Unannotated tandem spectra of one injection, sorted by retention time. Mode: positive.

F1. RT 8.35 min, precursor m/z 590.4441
1) 587.429[100]
2) 588.427[47]
3) 411.373[10]
4) 117.094[9]
5) 157.128[6]
6) 233.174[5]
7) 108.090[5]
8) 115.077[5]
9) 533.264[5]
10) 99.084[4]
11) 397.238[4]

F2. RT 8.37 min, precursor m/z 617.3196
1) 617.320[100]
2) 540.018[60]
3) 478.002[26]
4) 315.103[24]
5) 558.027[18]
6) 476.006[16]
7) 269.142[15]
8) 615.444[13]
9) 389.179[12]
10) 179.072[12]
11) 561.256[11]
12) 259.036[11]
13) 543.244[10]
14) 393.979[10]
15) 614.434[9]
16) 415.980[8]
17) 455.997[8]
18) 613.933[8]
19) 413.985[8]
20) 333.114[7]
21) 316.107[6]
22) 317.180[6]
23) 331.964[5]
24) 562.258[5]
25) 487.186[5]
26) 331.103[5]
27) 275.033[4]
28) 195.068[4]
29) 337.108[4]
30) 167.070[3]
31) 177.032[3]
32) 371.979[3]
33) 125.993[3]
34) 353.962[3]
35) 289.941[3]
36) 390.186[3]

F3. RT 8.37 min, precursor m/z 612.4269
1) 612.428[100]
2) 609.423[5]
3) 315.105[3]
4) 609.345[3]
5) 561.253[3]
6) 259.040[2]
7) 610.355[2]
8) 610.420[2]
9) 209.064[2]
10) 283.266[2]
11) 261.119[2]
12) 179.071[1]
13) 269.147[1]
14) 275.033[1]
15) 610.313[1]

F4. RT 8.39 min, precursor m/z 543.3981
1) 543.399[100]
2) 541.420[10]
3) 337.111[6]
4) 265.073[3]
5) 223.062[2]

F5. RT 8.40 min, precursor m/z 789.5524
1) 789.551[100]
2) 337.113[3]
3) 475.327[3]
4) 310.288[3]
5) 787.544[3]
6) 551.327[3]
7) 365.142[2]
8) 338.117[2]
9) 477.342[2]
10) 309.280[1]
11) 446.246[1]
12) 445.247[1]

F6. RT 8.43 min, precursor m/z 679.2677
1) 365.144[100]
2) 337.111[51]
3) 366.148[25]
4) 309.285[11]
5) 338.118[10]
6) 676.483[4]
7) 677.473[3]
8) 367.150[3]
9) 310.289[3]
10) 677.428[2]

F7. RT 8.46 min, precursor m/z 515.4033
1) 515.403[100]
2) 513.361[9]
3) 513.331[6]
4) 495.357[5]

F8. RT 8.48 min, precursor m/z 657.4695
1) 657.470[100]
2) 655.469[2]
3) 338.110[2]
4) 337.110[1]
5) 654.458[1]
6) 339.118[1]
7) 655.373[1]
8) 375.205[1]

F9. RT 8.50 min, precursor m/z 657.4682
1) 657.470[100]
2) 655.481[4]
3) 337.115[4]
4) 653.880[2]

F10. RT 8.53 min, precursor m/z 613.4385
1) 613.442[100]
2) 611.419[34]
3) 611.920[23]
4) 317.180[5]
5) 610.447[3]
6) 610.414[3]

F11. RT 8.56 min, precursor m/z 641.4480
1) 641.448[100]
2) 337.111[9]
3) 325.205[9]
4) 305.164[3]
5) 338.114[2]
6) 639.427[2]
7) 638.448[2]
8) 389.257[1]
9) 639.917[1]

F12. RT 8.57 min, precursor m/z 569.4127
1) 569.414[100]
2) 567.373[14]
3) 567.329[5]

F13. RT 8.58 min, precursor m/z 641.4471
1) 641.448[100]
2) 325.204[9]
3) 337.112[7]
4) 639.421[3]
5) 326.204[3]
6) 638.387[2]
7) 639.902[2]
8) 305.162[2]
9) 117.095[2]
10) 175.136[1]
11) 338.113[1]
12) 389.264[1]
13) 563.382[1]

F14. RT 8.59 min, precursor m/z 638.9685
1) 325.206[100]
2) 337.111[50]
3) 447.304[33]
4) 637.434[23]
5) 309.288[22]
6) 117.094[22]
7) 635.423[20]
8) 338.117[19]
9) 505.350[16]
10) 233.181[15]
11) 635.470[15]
12) 603.436[14]

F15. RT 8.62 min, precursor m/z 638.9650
1) 325.205[100]
2) 337.110[42]
3) 635.427[22]
4) 635.458[22]
5) 117.092[19]
6) 233.178[18]
7) 305.162[18]
8) 637.405[17]
9) 447.309[14]
10) 115.079[12]

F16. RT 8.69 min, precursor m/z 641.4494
1) 641.447[100]
2) 325.206[22]
3) 337.109[17]
4) 639.384[4]
5) 338.111[4]
6) 639.428[4]
7) 326.206[4]
8) 505.345[3]
9) 638.426[3]
10) 305.160[3]
11) 163.077[2]

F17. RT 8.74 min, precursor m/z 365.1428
1) 365.144[100]
2) 243.106[10]
3) 145.106[5]
4) 147.126[4]
5) 149.025[4]
6) 159.119[4]

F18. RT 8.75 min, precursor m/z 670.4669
1) 670.468[100]
2) 667.411[5]
3) 325.205[4]
4) 365.141[4]
5) 667.523[3]
6) 667.476[2]
7) 668.530[2]
8) 667.901[2]
9) 668.415[2]
10) 337.112[1]
11) 366.146[1]

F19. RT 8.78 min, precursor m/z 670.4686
1) 670.468[100]
2) 365.140[2]
3) 667.528[2]
4) 667.417[2]
5) 325.205[2]
6) 668.524[1]
7) 447.292[1]
8) 331.217[1]
9) 668.445[1]
10) 117.093[1]
11) 157.109[1]
12) 621.429[1]
13) 667.971[1]
14) 505.353[1]
15) 668.935[1]
16) 389.263[1]
17) 326.226[1]

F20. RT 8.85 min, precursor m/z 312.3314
1) 312.331[100]
2) 149.062[62]
3) 105.035[22]
4) 88.079[11]
5) 150.067[4]
6) 123.084[3]

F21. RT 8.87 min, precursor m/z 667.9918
1) 365.139[100]
2) 325.205[75]
3) 665.497[70]
4) 664.481[66]
5) 117.095[53]
6) 447.296[49]
7) 337.118[46]
8) 390.261[33]

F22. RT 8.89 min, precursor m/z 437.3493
1) 437.349[100]
2) 287.240[5]
3) 419.334[5]
4) 235.174[4]
5) 135.116[3]
6) 233.194[3]
7) 149.097[2]
8) 189.171[2]
9) 137.135[2]
10) 423.370[1]
11) 121.103[1]
12) 205.163[1]
13) 285.234[1]
14) 95.092[1]
15) 191.180[1]
16) 109.104[1]
17) 149.132[1]
18) 175.152[1]
19) 163.112[1]
20) 185.139[1]

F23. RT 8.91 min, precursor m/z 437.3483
1) 437.350[100]
2) 287.241[11]
3) 233.193[11]
4) 149.099[10]
5) 235.174[8]
6) 135.117[7]
7) 123.120[6]
8) 423.372[6]
9) 137.135[5]
10) 159.117[5]
11) 161.138[5]
12) 175.149[5]
13) 177.167[4]
14) 191.182[4]
15) 149.137[4]
16) 189.165[4]
17) 107.090[4]
18) 191.148[3]
19) 119.088[3]
20) 147.121[3]
21) 187.153[3]
22) 133.104[3]
23) 217.166[3]
24) 213.133[3]

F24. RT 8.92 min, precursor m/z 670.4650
1) 670.465[100]
2) 667.414[15]
3) 365.142[11]
4) 668.448[10]
5) 325.206[10]
6) 197.009[6]
7) 667.517[6]
8) 366.142[5]
9) 668.406[4]
10) 667.097[4]
11) 271.090[4]
12) 668.510[4]

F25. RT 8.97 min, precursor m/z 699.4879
1) 699.488[100]
2) 175.137[2]
3) 389.257[2]
4) 331.214[2]
5) 505.333[1]
6) 337.116[1]
7) 563.384[1]
8) 697.475[1]
9) 233.182[1]
10) 117.097[1]
11) 679.481[1]
12) 696.489[1]
13) 696.438[1]
14) 621.426[1]
15) 459.323[1]
16) 506.356[1]
17) 447.298[1]

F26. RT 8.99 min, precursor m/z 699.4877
1) 699.488[100]
2) 117.093[2]
3) 175.134[2]
4) 447.301[2]
5) 459.331[1]
6) 696.466[1]
7) 679.469[1]
8) 313.206[1]
9) 563.386[1]
10) 389.260[1]
11) 505.348[1]
12) 697.961[1]
13) 697.480[1]
14) 331.220[1]
15) 337.119[1]

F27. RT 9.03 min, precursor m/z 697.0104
1) 505.344[100]
2) 389.252[92]
3) 693.476[78]
4) 233.181[76]
5) 384.330[75]
6) 175.138[72]
7) 117.094[69]
8) 186.131[57]
9) 447.298[56]
10) 563.381[51]
11) 621.430[50]
12) 695.499[49]
13) 506.350[49]
14) 695.454[43]
15) 349.191[43]
16) 694.473[43]
17) 679.484[42]
18) 115.080[38]
19) 157.106[37]

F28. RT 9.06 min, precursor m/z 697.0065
1) 384.333[100]
2) 401.361[55]
3) 665.609[40]
4) 355.307[18]
5) 385.337[16]
6) 447.303[11]
7) 402.369[8]
8) 175.136[7]
9) 695.488[7]
10) 117.092[6]
11) 233.177[6]
12) 286.219[5]
13) 387.235[5]
14) 505.344[5]
15) 679.466[5]
16) 666.608[5]
17) 157.103[5]
18) 389.256[4]
19) 115.078[4]
20) 131.087[4]
21) 621.445[4]

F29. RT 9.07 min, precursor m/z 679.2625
1) 365.141[100]
2) 337.109[46]
3) 366.143[26]
4) 338.111[7]
5) 677.458[4]
6) 115.077[4]
7) 117.094[4]
8) 108.090[3]
9) 175.137[2]
10) 381.389[2]
11) 367.145[2]

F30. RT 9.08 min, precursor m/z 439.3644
1) 439.363[100]
2) 301.222[8]
3) 287.241[7]
4) 137.135[6]
5) 233.195[4]
6) 437.345[4]
7) 149.101[4]
8) 123.118[4]
9) 205.196[3]
10) 121.103[3]
11) 233.155[3]
12) 235.169[3]
13) 177.132[3]
14) 109.104[3]
15) 191.181[3]
16) 191.149[3]
17) 215.182[3]
18) 95.082[2]
19) 231.174[2]
20) 147.119[2]

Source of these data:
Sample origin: Homo sapiens
Instrument: maXis
Preparation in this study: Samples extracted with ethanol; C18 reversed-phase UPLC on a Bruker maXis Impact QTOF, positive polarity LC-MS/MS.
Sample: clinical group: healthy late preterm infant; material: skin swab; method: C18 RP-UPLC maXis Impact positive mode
